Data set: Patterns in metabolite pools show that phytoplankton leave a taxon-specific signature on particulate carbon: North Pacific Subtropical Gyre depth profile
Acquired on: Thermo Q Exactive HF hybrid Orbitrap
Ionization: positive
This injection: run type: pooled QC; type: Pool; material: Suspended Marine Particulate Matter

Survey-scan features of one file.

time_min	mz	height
4.86	440.299	4.7e4
4.86	506.261	4.3e4
4.86	485.238	2.6e4
4.86	385.150	2.4e4
4.86	127.039	2.7e5
4.86	113.024	1.1e5
4.86	260.222	2.4e4
4.87	141.984	2.2e4
4.88	135.096	5.6e4
4.88	364.233	2.5e4
4.89	134.090	1.4e5
4.90	279.207	3.7e4
4.90	548.273	9.2e4
4.90	489.198	4.7e4
4.90	220.097	2.6e4
4.90	322.721	2.5e4
4.90	461.202	2.3e4
4.91	183.111	3.6e4
4.92	356.693	2.4e4
4.92	151.092	2.1e5
4.92	318.182	4.6e4
4.92	151.557	2.4e4
4.93	151.055	2.0e5
4.93	399.144	2.3e4
4.94	265.055	8.7e4
4.94	301.102	7.4e4
4.94	171.568	6.9e4
4.94	122.089	4.4e4
4.94	123.097	4.2e4
4.94	166.080	3.5e4
4.94	179.086	2.9e4
4.94	215.063	2.8e4
4.94	277.056	2.5e4
4.94	180.096	2.8e5
4.94	182.106	2.5e5
4.94	317.075	7.5e4
4.94	306.081	4.9e4
4.94	160.060	3.4e4
4.94	213.092	2.9e4
4.94	285.125	2.3e4
4.95	132.078	3.7e4
4.95	197.097	3.5e4
4.96	150.085	6.1e4
4.96	344.255	2.9e4
4.96	417.176	2.8e4
4.96	480.245	2.7e4
4.96	366.203	3.7e4
4.97	336.192	3.8e4
4.98	415.158	2.9e4
4.98	141.984	2.3e4
4.99	313.155	1.4e5
4.99	350.208	2.3e4
5.00	401.179	4.5e4
5.00	396.223	3.1e4
5.00	424.255	2.2e4
5.00	177.055	5.1e4
5.00	361.186	2.7e4
5.01	298.615	3.7e4
5.01	416.251	3.6e4
5.01	324.202	3.3e4
5.01	260.165	3.0e4
5.02	537.253	3.1e5
5.02	515.271	1.9e5
5.02	560.329	1.5e5
5.02	368.161	4.5e4
5.02	391.227	4.2e4
5.02	277.112	2.4e4
5.03	436.255	2.6e4
5.04	428.250	3.6e4
5.04	99.014	2.3e4
5.05	223.138	3.8e4
5.06	382.208	2.5e4
5.07	309.228	3.0e4
5.07	268.086	3.7e4
5.07	155.060	3.6e4
5.07	376.197	3.2e4
5.07	221.060	2.5e4
5.07	284.058	2.5e4
5.10	438.751	3.6e4
5.10	489.936	1.7e5
5.10	195.123	6.6e4
5.10	506.261	4.2e4
5.10	443.192	3.8e4
5.10	734.401	2.4e4
5.11	216.096	4.5e4
5.11	350.208	3.5e4
5.11	478.229	2.6e4
5.12	245.139	1.4e5
5.12	227.128	6.0e4
5.12	285.131	4.8e4
5.12	308.207	3.0e4
5.12	195.082	1.5e5
5.12	332.171	4.6e4
5.13	502.287	2.2e4
5.14	149.096	2.5e4
5.15	195.123	6.1e4
5.15	497.204	2.2e4
5.16	596.624	2.7e4
5.17	480.601	8.4e4
5.17	394.208	3.0e4
